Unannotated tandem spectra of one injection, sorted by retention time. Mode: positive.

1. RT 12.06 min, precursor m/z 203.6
- 84.8:79
- 95.0:23
- 104.0:20
- 107.0:27
- 110.9:25
- 114.9:26
- 116.0:21
- 119.0:33
- 119.9:57
- 121.0:34
- 128.9:80
- 130.0:25
- 130.9:86
- 133.0:61
- 143.0:41
- 144.0:23
- 145.0:46
- 147.0:135
- 156.9:318
- 157.9:59
- 158.9:162
- 159.9:44
- 161.0:160
- 161.9:191
- 162.9:24
- 167.0:28
- 172.9:178
- 173.9:22
- 174.9:561
- 176.0:42
- 177.0:19
- 182.6:27
- 184.9:999
- 185.9:88
- 187.0:29
- 194.1:35

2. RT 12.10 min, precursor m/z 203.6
- 84.8:76
- 95.0:31
- 104.0:18
- 105.0:20
- 107.0:23
- 109.0:20
- 111.0:25
- 114.9:20
- 117.0:20
- 119.0:32
- 119.9:64
- 121.0:40
- 129.0:80
- 130.0:20
- 131.0:74
- 132.9:66
- 142.9:51
- 143.9:22
- 145.0:53
- 147.0:134
- 156.9:306
- 157.9:46
- 158.9:155
- 160.0:45
- 160.9:150
- 161.9:175
- 167.0:22
- 172.9:156
- 174.0:18
- 174.9:575
- 176.0:47
- 182.5:24
- 184.9:999
- 185.9:83
- 187.0:21
- 194.1:29

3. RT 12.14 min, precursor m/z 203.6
- 84.9:78
- 95.0:37
- 105.0:18
- 107.0:26
- 109.0:19
- 111.0:26
- 114.9:22
- 119.0:29
- 119.9:65
- 121.0:49
- 129.0:79
- 130.0:19
- 130.9:73
- 132.9:72
- 135.0:17
- 143.0:56
- 144.0:30
- 144.9:58
- 146.9:131
- 156.9:301
- 157.9:53
- 158.9:175
- 160.0:39
- 161.0:167
- 161.9:203
- 167.0:22
- 172.9:176
- 173.9:21
- 175.0:625
- 176.0:35
- 180.0:18
- 182.3:21
- 184.9:999
- 185.9:75
- 187.0:21
- 194.0:33

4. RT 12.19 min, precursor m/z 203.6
- 84.9:93
- 104.0:25
- 107.0:17
- 111.0:19
- 114.9:26
- 116.0:19
- 119.0:26
- 120.0:73
- 121.0:30
- 122.0:20
- 128.9:77
- 129.9:24
- 130.9:64
- 132.9:58
- 143.0:51
- 143.9:26
- 145.0:55
- 146.9:104
- 156.9:276
- 157.9:74
- 158.9:140
- 160.0:49
- 161.0:130
- 161.9:205
- 162.9:28
- 167.0:21
- 172.8:190
- 173.9:19
- 174.9:521
- 176.0:52
- 177.0:21
- 182.8:31
- 184.9:999
- 185.9:89
- 187.0:20
- 194.2:32

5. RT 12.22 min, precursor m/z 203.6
- 84.8:92
- 95.0:23
- 105.0:29
- 107.0:26
- 109.0:22
- 110.9:31
- 115.0:26
- 119.0:32
- 120.0:83
- 121.0:44
- 129.0:83
- 130.0:19
- 131.0:76
- 133.0:70
- 143.0:65
- 143.9:25
- 145.0:43
- 146.9:140
- 156.9:281
- 157.9:55
- 158.9:143
- 160.0:33
- 161.0:163
- 161.9:190
- 163.0:18
- 167.0:28
- 172.9:194
- 174.9:642
- 176.0:51
- 182.4:18
- 183.1:19
- 184.9:999
- 185.9:92
- 187.1:28
- 189.0:18
- 194.1:23

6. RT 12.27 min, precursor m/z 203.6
- 84.8:93
- 95.0:23
- 105.0:20
- 107.0:22
- 111.0:25
- 119.0:35
- 120.0:103
- 121.0:43
- 122.0:30
- 129.0:80
- 130.9:74
- 132.9:53
- 137.0:23
- 142.9:47
- 143.9:25
- 145.0:51
- 147.0:137
- 156.9:305
- 157.9:71
- 158.9:139
- 159.9:48
- 161.0:146
- 161.9:160
- 162.8:19
- 167.0:23
- 172.4:18
- 173.0:185
- 174.0:25
- 174.9:575
- 175.9:66
- 177.1:17
- 182.6:22
- 184.9:999
- 186.0:100
- 187.1:29
- 194.3:28

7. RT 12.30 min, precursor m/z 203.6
- 84.9:88
- 94.9:35
- 104.9:25
- 106.9:30
- 110.9:31
- 114.9:17
- 118.9:40
- 120.0:94
- 121.0:48
- 122.0:19
- 128.9:93
- 129.9:23
- 131.0:63
- 132.9:72
- 135.0:19
- 142.9:66
- 144.0:23
- 145.0:42
- 146.9:146
- 156.9:293
- 157.9:53
- 158.9:135
- 160.0:28
- 161.0:166
- 161.9:185
- 167.0:23
- 172.9:174
- 174.0:18
- 175.0:667
- 176.0:46
- 177.0:20
- 180.0:17
- 184.9:999
- 186.0:82
- 187.0:27
- 194.0:29

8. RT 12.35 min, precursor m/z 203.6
- 84.8:83
- 95.0:24
- 104.0:23
- 105.0:24
- 107.0:29
- 109.0:19
- 110.9:28
- 114.9:25
- 116.9:20
- 119.0:43
- 120.0:93
- 121.0:43
- 122.0:23
- 128.9:79
- 130.0:21
- 131.0:79
- 132.9:68
- 142.9:66
- 143.9:25
- 145.0:58
- 147.0:137
- 156.9:314
- 157.9:63
- 158.9:187
- 160.0:35
- 161.0:175
- 161.9:191
- 172.9:197
- 174.0:26
- 174.9:646
- 176.0:49
- 180.0:20
- 184.9:999
- 186.0:90
- 187.0:31
- 194.0:24

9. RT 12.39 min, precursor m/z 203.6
- 84.8:83
- 94.9:25
- 107.0:21
- 111.0:26
- 115.0:22
- 116.0:18
- 118.9:33
- 120.0:67
- 121.0:41
- 122.0:19
- 128.9:75
- 130.0:19
- 131.0:75
- 133.0:68
- 135.1:20
- 143.0:60
- 144.0:31
- 145.0:63
- 146.9:128
- 156.9:321
- 157.9:54
- 158.9:164
- 160.0:47
- 161.0:158
- 161.8:192
- 167.0:26
- 172.8:168
- 173.8:28
- 174.9:584
- 176.0:52
- 180.1:22
- 182.8:34
- 184.9:999
- 185.9:92
- 187.0:25
- 194.0:30

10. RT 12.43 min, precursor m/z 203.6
- 84.9:84
- 95.0:25
- 105.0:22
- 107.0:28
- 111.0:23
- 114.9:25
- 118.9:37
- 120.0:80
- 121.0:46
- 128.9:85
- 129.9:25
- 130.9:73
- 132.9:64
- 143.0:47
- 144.0:28
- 145.0:62
- 147.0:137
- 156.9:310
- 157.9:66
- 158.9:173
- 160.0:42
- 161.0:157
- 161.9:191
- 163.0:34
- 167.0:27
- 172.9:180
- 174.0:23
- 174.9:591
- 176.0:57
- 177.1:21
- 180.0:20
- 182.8:31
- 184.9:999
- 185.9:92
- 187.0:24
- 194.0:22

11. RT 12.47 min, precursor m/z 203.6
- 84.8:81
- 95.0:30
- 104.0:20
- 105.0:22
- 107.0:19
- 111.0:19
- 114.9:21
- 119.0:31
- 119.9:67
- 121.0:44
- 128.9:65
- 129.9:24
- 131.0:90
- 133.0:51
- 142.9:62
- 144.0:30
- 145.0:60
- 147.0:124
- 156.9:284
- 157.9:67
- 159.0:142
- 160.0:41
- 161.0:160
- 161.9:182
- 162.9:21
- 167.0:28
- 172.8:164
- 173.9:21
- 174.9:531
- 175.9:54
- 182.5:26
- 183.1:19
- 185.0:999
- 185.9:97
- 187.0:27
- 194.1:23

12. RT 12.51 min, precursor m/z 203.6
- 84.8:97
- 95.0:23
- 100.0:18
- 104.0:20
- 105.0:20
- 107.0:21
- 110.9:26
- 114.9:23
- 119.0:29
- 119.9:79
- 120.9:26
- 128.9:83
- 130.0:26
- 130.9:75
- 133.0:69
- 143.0:53
- 144.0:27
- 144.9:61
- 147.0:109
- 156.9:276
- 157.9:60
- 158.9:131
- 159.8:41
- 160.9:142
- 161.9:177
- 162.9:19
- 167.0:20
- 172.9:166
- 173.9:22
- 174.9:556
- 176.0:48
- 182.8:38
- 185.0:999
- 185.9:89
- 187.1:27
- 194.1:31

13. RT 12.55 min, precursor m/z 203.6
- 84.8:81
- 95.0:20
- 107.0:23
- 109.1:17
- 111.0:20
- 114.8:29
- 119.0:25
- 119.9:71
- 120.9:37
- 128.9:76
- 129.9:20
- 130.9:75
- 133.0:56
- 135.0:17
- 143.0:54
- 144.0:26
- 144.9:56
- 146.9:115
- 156.9:289
- 158.0:56
- 158.9:144
- 159.9:43
- 161.0:145
- 161.9:201
- 162.9:17
- 167.0:21
- 172.9:158
- 173.9:27
- 174.9:551
- 175.9:42
- 177.0:16
- 182.5:20
- 184.9:999
- 185.9:76
- 187.1:18
- 194.0:28

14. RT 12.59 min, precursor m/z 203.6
- 84.9:77
- 94.9:29
- 105.0:20
- 107.0:24
- 109.1:21
- 111.0:27
- 114.9:27
- 119.0:32
- 119.9:67
- 121.1:39
- 129.0:72
- 129.9:22
- 130.9:74
- 132.9:68
- 135.0:19
- 142.9:47
- 144.0:25
- 144.9:56
- 146.9:135
- 156.9:301
- 158.0:36
- 158.9:168
- 160.0:36
- 161.0:135
- 161.9:205
- 167.0:23
- 172.8:166
- 174.9:583
- 175.9:36
- 177.0:20
- 182.7:35
- 184.9:999
- 185.9:64
- 187.1:20
- 189.1:20
- 194.0:49

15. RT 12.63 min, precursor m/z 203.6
- 84.9:72
- 95.0:25
- 103.9:20
- 105.0:20
- 114.9:26
- 117.0:20
- 119.0:32
- 120.0:70
- 120.9:37
- 128.9:59
- 130.0:18
- 131.0:70
- 133.0:59
- 143.0:42
- 144.0:25
- 144.9:53
- 147.0:109
- 156.9:273
- 158.0:62
- 158.9:137
- 160.0:36
- 161.0:121
- 161.9:192
- 162.9:23
- 167.0:28
- 172.9:158
- 173.9:23
- 174.9:516
- 176.0:40
- 180.0:20
- 182.3:19
- 183.0:29
- 184.9:999
- 186.0:87
- 186.9:22
- 194.1:31

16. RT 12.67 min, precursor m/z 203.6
- 84.8:88
- 95.0:28
- 105.0:20
- 107.0:25
- 116.0:19
- 119.0:33
- 120.0:72
- 121.0:41
- 122.0:24
- 129.0:74
- 129.9:28
- 130.9:72
- 133.0:61
- 143.0:50
- 144.0:25
- 145.0:59
- 147.0:119
- 156.9:298
- 157.9:71
- 158.9:164
- 159.9:52
- 161.0:138
- 161.9:179
- 162.8:21
- 167.0:19
- 172.8:171
- 174.1:21
- 174.9:553
- 176.0:56
- 182.9:55
- 184.9:999
- 186.0:99
- 187.1:25
- 189.1:19
- 191.6:21
- 194.2:43

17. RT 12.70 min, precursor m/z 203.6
- 84.8:90
- 95.0:33
- 104.0:17
- 105.0:25
- 107.0:28
- 109.1:18
- 111.0:34
- 114.9:28
- 119.0:38
- 120.0:79
- 121.0:40
- 122.0:17
- 128.9:93
- 129.9:22
- 130.9:68
- 133.0:67
- 135.0:22
- 142.9:53
- 143.9:26
- 144.9:52
- 146.9:136
- 156.9:288
- 157.9:52
- 158.9:171
- 159.9:39
- 161.0:164
- 161.9:168
- 167.1:21
- 172.9:179
- 174.0:22
- 174.9:638
- 176.0:39
- 184.9:999
- 185.9:81
- 187.0:20
- 194.1:38

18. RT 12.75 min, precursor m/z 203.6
- 84.8:107
- 94.9:32
- 100.0:20
- 104.0:23
- 105.0:32
- 107.0:28
- 111.0:23
- 114.9:22
- 119.0:43
- 119.9:106
- 121.0:36
- 122.0:20
- 129.0:94
- 131.0:52
- 132.9:75
- 143.0:63
- 144.0:26
- 145.0:51
- 147.0:114
- 156.9:296
- 158.0:61
- 158.9:163
- 160.0:43
- 161.0:165
- 161.9:174
- 162.9:21
- 167.0:23
- 172.9:184
- 174.9:610
- 176.1:58
- 182.9:24
- 184.9:999
- 185.9:102
- 187.1:40
- 189.1:21
- 194.1:23

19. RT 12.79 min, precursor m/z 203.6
- 84.8:95
- 95.0:30
- 99.9:18
- 105.0:25
- 107.0:26
- 109.0:21
- 110.9:30
- 114.9:20
- 119.0:42
- 120.0:99
- 121.0:36
- 128.9:84
- 129.9:18
- 130.9:66
- 132.9:79
- 142.9:65
- 144.9:51
- 146.9:160
- 156.9:295
- 157.9:58
- 158.9:153
- 160.0:41
- 161.0:173
- 161.9:174
- 163.0:17
- 167.1:24
- 172.9:182
- 174.0:17
- 174.9:679
- 176.1:51
- 177.1:20
- 182.9:19
- 184.9:999
- 185.9:88
- 187.1:25
- 193.9:22

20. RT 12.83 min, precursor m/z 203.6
- 84.8:101
- 94.9:28
- 104.0:21
- 105.0:20
- 106.9:30
- 109.0:19
- 110.9:29
- 114.9:25
- 119.0:36
- 120.0:92
- 121.0:37
- 122.0:22
- 123.1:19
- 128.9:85
- 130.9:66
- 133.0:52
- 143.0:71
- 144.0:30
- 144.9:45
- 146.9:142
- 156.9:305
- 157.9:61
- 158.9:151
- 159.9:38
- 161.0:163
- 161.9:203
- 167.0:23
- 172.9:171
- 173.9:27
- 174.9:627
- 175.9:51
- 183.0:26
- 185.0:999
- 185.9:88
- 187.0:28
- 194.0:20

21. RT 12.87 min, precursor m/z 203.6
- 84.9:88
- 94.9:20
- 103.9:17
- 105.0:20
- 107.0:24
- 109.0:19
- 110.9:26
- 114.9:21
- 118.9:37
- 119.9:65
- 121.0:46
- 128.9:82
- 129.9:17
- 131.0:68
- 132.9:70
- 135.0:20
- 143.0:56
- 144.0:24
- 145.0:52
- 146.9:120
- 156.9:283
- 158.0:47
- 158.9:155
- 159.9:37
- 161.0:153
- 161.9:178
- 167.1:26
- 172.9:163
- 174.0:17
- 174.9:592
- 176.0:35
- 182.4:25
- 184.9:999
- 186.0:70
- 187.0:23
- 194.0:31

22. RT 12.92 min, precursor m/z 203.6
- 84.8:78
- 94.9:26
- 106.9:30
- 109.0:19
- 110.9:21
- 114.9:26
- 119.0:34
- 120.0:87
- 121.0:32
- 123.0:17
- 128.9:95
- 129.9:23
- 131.0:62
- 132.9:63
- 135.0:20
- 142.9:61
- 144.0:21
- 145.0:52
- 147.0:125
- 156.9:292
- 157.9:56
- 158.9:169
- 160.0:37
- 161.0:168
- 161.9:189
- 167.0:22
- 172.9:177
- 174.0:26
- 174.9:589
- 176.0:44
- 177.0:19
- 182.5:18
- 184.9:999
- 185.9:78
- 187.0:22
- 193.9:27

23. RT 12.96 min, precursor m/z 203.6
- 69.9:19
- 84.8:82
- 95.0:22
- 107.0:22
- 109.0:23
- 110.9:31
- 114.9:22
- 119.0:33
- 120.0:76
- 121.0:42
- 128.9:89
- 130.0:26
- 130.9:74
- 132.9:70
- 135.0:22
- 142.9:50
- 144.0:19
- 144.9:53
- 146.9:135
- 156.9:304
- 157.9:51
- 158.9:164
- 159.9:45
- 161.0:148
- 161.8:195
- 167.0:24
- 172.8:175
- 174.0:21
- 174.9:608
- 175.9:44
- 182.5:20
- 183.1:20
- 184.9:999
- 185.9:81
- 187.1:23
- 194.0:28

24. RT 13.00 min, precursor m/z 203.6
- 84.8:86
- 95.0:20
- 104.0:20
- 110.9:31
- 114.9:27
- 119.0:34
- 119.9:71
- 121.0:33
- 122.1:20
- 129.0:73
- 130.0:25
- 130.8:76
- 133.0:62
- 135.0:25
- 142.9:57
- 143.9:22
- 145.0:62
- 146.9:118
- 156.9:318
- 158.0:66
- 158.9:170
- 160.0:54
- 161.0:148
- 162.0:196
- 162.9:21
- 167.1:28
- 173.0:194
- 174.0:19
- 174.9:558
- 175.9:50
- 177.0:19
- 182.9:32
- 184.9:999
- 185.9:111
- 187.1:31
- 194.0:19

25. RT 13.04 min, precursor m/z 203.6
- 74.0:16
- 84.8:94
- 95.0:26
- 103.9:17
- 105.0:21
- 107.0:24
- 109.0:21
- 110.9:27
- 114.9:21
- 119.0:33
- 119.9:73
- 121.0:45
- 122.0:21
- 128.9:85
- 131.0:65
- 133.1:79
- 142.9:58
- 143.9:21
- 145.0:60
- 146.9:142
- 156.9:277
- 158.0:54
- 158.9:159
- 160.0:43
- 161.0:160
- 161.9:194
- 167.1:29
- 172.9:162
- 174.0:21
- 175.0:621
- 176.0:47
- 180.0:16
- 185.0:999
- 185.9:75
- 187.1:23
- 194.0:31

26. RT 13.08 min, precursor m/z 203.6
- 84.8:77
- 95.0:33
- 105.0:20
- 107.0:25
- 110.9:26
- 114.9:21
- 116.9:19
- 119.0:34
- 119.8:57
- 121.0:35
- 128.9:95
- 130.0:21
- 130.9:83
- 132.9:60
- 142.9:47
- 144.0:29
- 145.0:55
- 147.0:136
- 156.9:310
- 157.9:58
- 158.9:174
- 160.0:36
- 161.0:154
- 161.9:210
- 162.9:20
- 167.0:29
- 172.8:178
- 173.9:25
- 174.9:532
- 176.0:46
- 177.0:21
- 180.0:20
- 185.0:999
- 185.9:81
- 187.0:28
- 194.1:30

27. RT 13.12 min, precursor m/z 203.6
- 84.8:101
- 95.0:34
- 105.0:23
- 107.0:26
- 109.0:23
- 111.0:29
- 114.9:21
- 116.0:19
- 117.0:21
- 119.0:35
- 119.9:83
- 121.0:42
- 122.0:19
- 129.0:84
- 130.0:23
- 130.9:59
- 132.9:73
- 142.9:69
- 144.0:26
- 145.0:57
- 147.0:135
- 156.9:293
- 158.0:67
- 158.9:154
- 160.0:35
- 161.0:159
- 161.9:163
- 167.0:21
- 172.9:199
- 173.9:28
- 174.9:592
- 176.0:47
- 184.9:999
- 185.9:88
- 187.0:30
- 194.0:23

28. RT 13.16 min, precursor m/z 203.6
- 84.8:112
- 95.0:22
- 104.0:29
- 111.0:25
- 114.9:28
- 117.0:19
- 119.0:40
- 119.9:113
- 120.9:38
- 122.0:30
- 128.9:95
- 130.0:21
- 130.8:86
- 132.9:63
- 143.0:57
- 144.0:19
- 145.0:53
- 146.9:110
- 156.9:302
- 158.0:85
- 158.9:156
- 160.0:42
- 161.0:159
- 161.9:202
- 162.9:20
- 167.1:20
- 172.9:204
- 173.9:25
- 174.9:596
- 176.0:61
- 177.0:22
- 183.0:27
- 184.9:999
- 185.9:108
- 187.0:34
- 189.1:24

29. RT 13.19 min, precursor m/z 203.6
- 84.9:102
- 94.9:24
- 105.0:26
- 106.9:24
- 111.0:21
- 114.9:18
- 117.0:19
- 118.9:35
- 120.0:94
- 121.0:36
- 122.0:18
- 129.0:73
- 130.0:20
- 130.9:56
- 132.9:66
- 143.0:48
- 144.0:24
- 145.0:51
- 147.0:134
- 156.9:304
- 157.9:70
- 159.0:155
- 159.9:40
- 161.0:165
- 161.9:176
- 162.9:18
- 167.0:22
- 172.9:167
- 174.0:19
- 174.9:611
- 176.0:56
- 183.1:23
- 185.0:999
- 186.0:94
- 187.0:33
- 194.2:18

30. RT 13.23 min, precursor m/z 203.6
- 69.9:22
- 84.8:100
- 95.0:20
- 105.0:22
- 107.0:25
- 109.0:22
- 110.9:32
- 114.9:26
- 119.0:34
- 120.0:95
- 121.0:38
- 122.0:22
- 128.9:83
- 130.9:70
- 132.9:85
- 143.0:77
- 144.0:20
- 144.9:62
- 146.9:130
- 156.9:317
- 158.0:54
- 158.9:161
- 159.9:41
- 161.0:143
- 161.9:192
- 163.0:30
- 167.0:25
- 172.9:177
- 173.9:28
- 174.9:633
- 176.0:50
- 182.9:36
- 184.9:999
- 186.0:98
- 187.1:26
- 194.1:30

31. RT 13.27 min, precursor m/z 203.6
- 84.9:73
- 94.9:22
- 105.0:27
- 106.9:23
- 111.0:28
- 114.9:24
- 119.0:30
- 119.9:78
- 121.0:29
- 128.9:73
- 130.0:18
- 130.9:70
- 132.9:54
- 135.0:16
- 143.1:50
- 143.9:21
- 145.0:56
- 147.0:143
- 156.9:316
- 158.0:59
- 158.9:157
- 159.9:41
- 161.0:138
- 161.9:207
- 167.0:22
- 172.9:186
- 173.9:21
- 174.9:603
- 176.0:50
- 177.0:19
- 179.8:18
- 182.4:22
- 184.9:999
- 185.9:88
- 187.1:22
- 194.0:38

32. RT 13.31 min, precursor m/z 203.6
- 84.8:95
- 95.0:27
- 106.9:24
- 109.0:20
- 111.0:27
- 114.9:20
- 116.0:20
- 117.0:22
- 119.0:39
- 120.0:86
- 121.0:36
- 129.0:92
- 131.0:57
- 133.0:67
- 143.0:65
- 144.0:30
- 145.0:54
- 146.9:153
- 156.9:302
- 158.0:68
- 158.9:148
- 159.9:47
- 161.0:150
- 161.9:179
- 162.9:21
- 167.0:20
- 172.9:190
- 174.0:27
- 174.9:564
- 175.9:43
- 176.9:20
- 182.6:23
- 184.9:999
- 185.9:88
- 187.1:26
- 194.1:32

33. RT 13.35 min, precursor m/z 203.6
- 84.8:83
- 95.0:19
- 105.0:25
- 107.0:21
- 110.9:21
- 119.0:33
- 120.0:76
- 120.9:35
- 122.0:22
- 128.9:84
- 129.9:23
- 130.9:69
- 133.0:71
- 143.1:51
- 144.0:25
- 145.0:57
- 146.9:119
- 156.9:297
- 157.9:50
- 158.9:168
- 159.9:33
- 161.0:158
- 161.8:208
- 162.9:24
- 166.9:32
- 172.9:189
- 173.9:21
- 174.9:569
- 175.9:49
- 177.0:20
- 180.0:25
- 182.4:20
- 184.9:999
- 185.9:91
- 187.1:29
- 194.1:39

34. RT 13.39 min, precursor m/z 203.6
- 84.9:85
- 95.0:26
- 103.9:21
- 107.0:27
- 109.0:18
- 110.9:30
- 114.9:22
- 116.0:19
- 119.0:31
- 119.9:63
- 120.9:44
- 129.0:77
- 131.0:81
- 133.0:56
- 142.9:49
- 144.0:26
- 144.9:61
- 147.0:126
- 156.9:328
- 158.0:50
- 158.9:158
- 159.9:42
- 161.0:149
- 161.9:197
- 167.0:24
- 172.9:180
- 173.9:20
- 174.9:562
- 176.0:41
- 180.0:20
- 182.7:36
- 184.9:999
- 185.9:78
- 187.0:20
- 192.9:19
- 194.0:28

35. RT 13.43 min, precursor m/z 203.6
- 84.8:88
- 95.0:29
- 105.0:21
- 107.0:29
- 109.0:20
- 111.0:24
- 114.9:22
- 119.0:34
- 119.9:75
- 121.0:46
- 128.9:75
- 130.0:24
- 130.9:69
- 133.0:62
- 135.0:18
- 143.0:53
- 144.0:25
- 145.0:50
- 147.0:150
- 156.9:302
- 158.0:48
- 158.9:158
- 159.9:34
- 161.0:162
- 161.9:193
- 163.0:19
- 167.0:26
- 172.9:189
- 173.9:27
- 174.9:610
- 175.9:45
- 182.6:24
- 185.0:999
- 186.0:57
- 187.1:26
- 194.0:27

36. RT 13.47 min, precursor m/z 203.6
- 84.8:97
- 94.9:26
- 100.0:21
- 104.0:26
- 106.9:26
- 109.0:21
- 111.0:26
- 114.8:23
- 116.0:22
- 119.0:35
- 119.9:93
- 121.0:42
- 128.9:77
- 130.9:62
- 132.9:66
- 142.9:72
- 144.0:22
- 145.0:54
- 147.0:141
- 156.9:304
- 158.0:62
- 158.9:153
- 159.9:40
- 161.0:149
- 161.9:183
- 162.9:28
- 167.0:22
- 172.9:162
- 173.9:24
- 174.9:596
- 176.0:55
- 182.9:40
- 184.9:999
- 185.9:100
- 186.9:30
- 194.0:24

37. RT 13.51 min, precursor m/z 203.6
- 84.8:86
- 104.0:25
- 105.0:20
- 107.0:24
- 110.9:21
- 114.9:27
- 119.0:21
- 119.9:81
- 121.0:34
- 122.0:31
- 128.9:65
- 130.0:27
- 130.9:78
- 133.0:62
- 142.0:21
- 143.0:48
- 144.0:31
- 145.0:44
- 146.9:107
- 156.9:347
- 158.0:64
- 159.0:163
- 160.0:50
- 161.0:142
- 161.9:215
- 162.9:29
- 167.0:25
- 172.9:205
- 174.0:40
- 174.9:530
- 175.9:64
- 180.0:19
- 183.0:20
- 184.9:999
- 185.9:109
- 187.0:28

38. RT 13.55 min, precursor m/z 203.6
- 84.9:92
- 95.0:28
- 105.0:24
- 107.0:26
- 109.0:22
- 111.0:28
- 113.0:17
- 114.9:26
- 119.0:37
- 119.9:76
- 121.0:44
- 128.9:71
- 130.0:26
- 130.8:79
- 133.0:67
- 143.0:52
- 144.0:27
- 144.9:62
- 147.0:146
- 156.9:330
- 158.0:55
- 158.9:172
- 159.9:42
- 161.0:183
- 161.9:202
- 162.9:20
- 167.0:29
- 172.9:186
- 173.9:19
- 174.9:613
- 176.0:52
- 183.1:22
- 184.9:999
- 186.0:96
- 187.0:27
- 194.1:23

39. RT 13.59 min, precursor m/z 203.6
- 84.9:101
- 95.0:27
- 104.0:21
- 105.0:19
- 107.0:29
- 109.0:23
- 111.0:22
- 114.9:22
- 117.0:21
- 119.0:32
- 120.0:83
- 121.0:35
- 129.0:72
- 130.0:18
- 131.0:66
- 133.0:74
- 143.0:67
- 144.0:25
- 145.0:59
- 146.9:125
- 156.9:310
- 158.0:55
- 158.9:139
- 160.0:38
- 161.0:164
- 161.9:170
- 163.0:21
- 167.0:31
- 172.9:181
- 174.0:23
- 175.0:620
- 175.9:52
- 184.9:999
- 185.9:101
- 187.1:32
- 194.0:19

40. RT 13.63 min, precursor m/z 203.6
- 84.9:93
- 95.0:29
- 100.0:18
- 105.0:22
- 107.0:24
- 109.0:24
- 111.0:29
- 117.0:19
- 119.0:32
- 120.0:94
- 121.1:49
- 128.9:84
- 130.0:19
- 130.9:58
- 133.0:67
- 143.0:64
- 144.0:21
- 145.0:47
- 146.9:153
- 156.9:271
- 157.9:62
- 158.9:152
- 159.9:35
- 161.0:168
- 161.9:170
- 162.9:19
- 167.0:28
- 172.9:164
- 174.0:31
- 174.9:583
- 175.9:58
- 177.0:19
- 184.9:999
- 186.0:80
- 187.0:27
- 204.0:27

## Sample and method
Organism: Hirudo medicinalis
Mass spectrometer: LTQ FT
Run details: method: targeted MS/MS; material: P cell in ganglion
Dataset: Leech Ganglia small metabolites nanoDESI-MS/MS and Standards
